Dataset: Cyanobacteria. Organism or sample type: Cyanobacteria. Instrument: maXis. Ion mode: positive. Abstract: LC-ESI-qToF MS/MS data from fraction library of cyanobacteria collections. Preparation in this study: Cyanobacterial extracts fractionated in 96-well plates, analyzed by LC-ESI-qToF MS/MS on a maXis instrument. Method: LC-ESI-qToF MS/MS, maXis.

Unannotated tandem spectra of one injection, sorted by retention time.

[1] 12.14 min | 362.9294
Product m/z	Relative
159.0020	0.558
227.0058	1.000
227.1293	0.051
228.0060	0.169
252.1680	0.059
321.2455	0.057
360.3223	0.039
361.2299	0.108
361.3205	0.116

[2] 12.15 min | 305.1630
Product m/z	Relative
185.1933	0.511
197.0878	0.480
235.1815	0.449
246.1704	0.439
263.2226	0.490
287.2731	0.470
303.1845	0.408
303.2268	1.000

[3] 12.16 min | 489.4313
Product m/z	Relative
216.9834	0.455
221.1875	0.285
227.0049	1.000
232.1513	0.364
321.8703	0.321
352.9865	0.315
362.4016	0.303
363.0115	0.679
393.3676	0.370
431.0130	0.649
446.3857	0.352
466.1757	0.315
485.4034	0.303
486.3844	0.388
487.3942	0.394
487.4418	0.503
487.5546	0.321
489.4268	0.697

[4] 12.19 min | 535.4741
Product m/z	Relative
227.0049	0.321
266.0282	0.345
532.6624	0.496
533.4710	0.310
533.5818	1.000
533.6718	0.458

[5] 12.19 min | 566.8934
Product m/z	Relative
90.9978	0.079
140.9909	0.087
145.0085	0.072
156.9833	0.072
159.0029	0.309
214.1636	0.073
227.0053	1.000
266.0237	0.084
295.0117	0.128
363.0127	0.564
364.0125	0.115
431.0158	0.502
443.1037	0.082
507.7209	0.086
510.6716	0.080
522.6743	0.096
563.5976	0.124
565.2629	0.072

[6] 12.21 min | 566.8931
Product m/z	Relative
50.0440	0.078
159.0000	0.392
227.0049	1.000
263.1862	0.097
287.1979	0.092
295.0060	0.217
296.0246	0.073
309.2682	0.073
363.0108	0.588
431.0187	0.365
434.1891	0.075
521.7001	0.097
522.6836	0.085
536.4397	0.133
549.6979	0.082
564.4421	0.117
564.5931	0.115
564.7329	0.098

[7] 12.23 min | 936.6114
Product m/z	Relative
227.0591	1.000
431.1164	0.387
448.1150	0.157
500.1481	0.314
567.5690	0.257
589.5549	0.222
703.1998	0.219
737.7324	0.181
771.2177	0.168
869.0992	0.173
874.0443	0.189
893.0139	0.178
919.0366	0.176
920.0299	0.403
922.0168	0.170
933.0305	0.178
933.9923	0.219
934.0283	0.251

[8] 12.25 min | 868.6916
Product m/z	Relative
227.0587	0.468
291.3260	0.108
363.0998	0.208
431.1151	0.179
494.8113	0.119
533.5054	0.289
534.5099	0.206
567.1575	0.103
591.5418	0.151
592.5506	0.485
593.5545	1.000
594.5616	0.178
631.7244	0.095
635.1683	0.122
662.7545	0.103
731.8260	0.100
866.0981	0.120
866.9261	0.106

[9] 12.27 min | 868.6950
Product m/z	Relative
227.0051	0.346
291.2570	0.093
363.0120	0.195
431.0186	0.186
499.0284	0.120
533.3790	0.494
534.3893	0.210
567.0287	0.119
592.4059	0.312
593.4169	1.000
594.4211	0.214
596.4244	0.075
663.6268	0.083
703.0375	0.072
865.9174	0.093
865.9874	0.089
866.8304	0.079
866.9103	0.102

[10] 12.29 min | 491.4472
Product m/z	Relative
226.9520	0.010
242.2847	0.020
270.3153	0.022
293.0076	0.007
298.3254	0.007
365.2148	0.007
405.4230	0.006
413.2706	0.008
452.4593	0.006
455.0623	0.008
464.7289	0.007
481.1443	0.008
482.8571	0.006
484.8226	0.006
488.4407	0.027
489.4413	0.016
489.7209	0.007
491.4435	1.000

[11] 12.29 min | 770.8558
Product m/z	Relative
158.9672	0.194
198.9562	0.099
226.9511	1.000
227.9530	0.145
236.1427	0.089
262.9757	0.099
294.9348	0.257
321.8611	0.099
362.9301	0.371
363.9251	0.103
430.9134	0.369
455.3468	0.093
498.9020	0.481
566.8910	0.211
634.8719	0.532
702.8588	0.171
768.5637	0.093
768.6741	0.190

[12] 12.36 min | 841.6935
Product m/z	Relative
159.0022	0.169
227.0063	1.000
291.2628	0.246
292.2674	0.089
293.2577	0.086
363.0106	0.186
431.0143	0.260
499.0750	0.083
541.0387	0.101
565.3727	0.109
567.0304	0.228
583.5635	0.118
585.5874	0.344
585.6285	0.107
586.5886	0.142
635.0234	0.086
703.0343	0.103
839.8764	0.665

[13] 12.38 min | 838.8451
Product m/z	Relative
158.9652	0.180
226.9515	1.000
291.1898	0.351
294.9354	0.151
362.9237	0.229
362.9626	0.127
367.2864	0.090
430.9148	0.240
566.8866	0.358
585.4542	0.258
586.4397	0.098
587.4607	0.092
634.8769	0.187
635.8769	0.090
702.8658	0.252
769.4214	0.077
770.8636	0.090
838.8373	0.098

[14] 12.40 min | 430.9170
Product m/z	Relative
95.0843	0.034
158.9642	0.162
226.9521	1.000
227.9497	0.065
228.9493	0.050
294.9321	0.079
311.2900	0.064
361.2372	0.037
362.9244	0.065
428.3012	0.088
429.3086	0.044

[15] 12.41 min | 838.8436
Product m/z	Relative
226.9504	1.000
227.9494	0.187
244.9230	0.115
265.9560	0.188
294.9383	0.365
362.9255	0.801
421.2170	0.104
430.9144	0.438
498.9034	0.135
566.8850	0.129
585.4440	0.166
634.8732	0.166
635.8931	0.111
702.8670	0.680
703.8611	0.137
770.8491	0.213
771.4694	0.137
838.8345	0.334

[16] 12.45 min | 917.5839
Product m/z	Relative
227.0023	0.143
363.0126	0.082
431.0059	0.058
503.3470	0.062
551.3867	1.000
552.3926	0.767
553.3934	0.170
554.4095	0.087
565.3613	0.057
579.3896	0.061
607.3854	0.100
608.3962	0.110
639.4286	0.248
640.4248	0.166
641.4304	0.071
830.7570	0.172
831.7617	0.123
885.7587	0.060

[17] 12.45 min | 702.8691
Product m/z	Relative
121.0083	0.061
142.9711	0.065
159.0009	0.262
227.0018	1.000
295.0065	0.185
329.2196	0.071
341.2818	0.064
363.0088	0.314
431.0098	0.656
432.0110	0.088
433.0195	0.065
499.0173	0.260
500.0213	0.092
567.0150	0.151
635.0292	0.075
669.6172	0.062
699.6445	0.167
700.5662	0.086

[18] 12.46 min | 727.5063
Product m/z	Relative
95.0707	0.061
142.9728	0.066
159.0050	0.067
227.0016	0.103
242.9852	0.063
320.3669	0.059
363.0007	0.075
450.2385	0.059
516.0020	0.065
517.5494	0.071
605.5985	0.068
643.6282	0.059
685.5843	1.000
686.5889	0.508
687.5873	0.091
688.5906	0.061
708.9039	0.059
725.6552	0.067

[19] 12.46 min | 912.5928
Product m/z	Relative
227.0044	0.186
431.0136	0.114
523.7213	0.112
537.3391	0.123
547.3563	0.146
551.3876	0.905
552.3918	1.000
555.3595	0.130
580.3788	0.116
592.9402	0.131
631.4006	0.138
632.3944	0.143
639.4245	0.337
640.4248	0.136
830.7596	0.204
860.7275	0.128
909.7554	0.245
910.7544	0.290
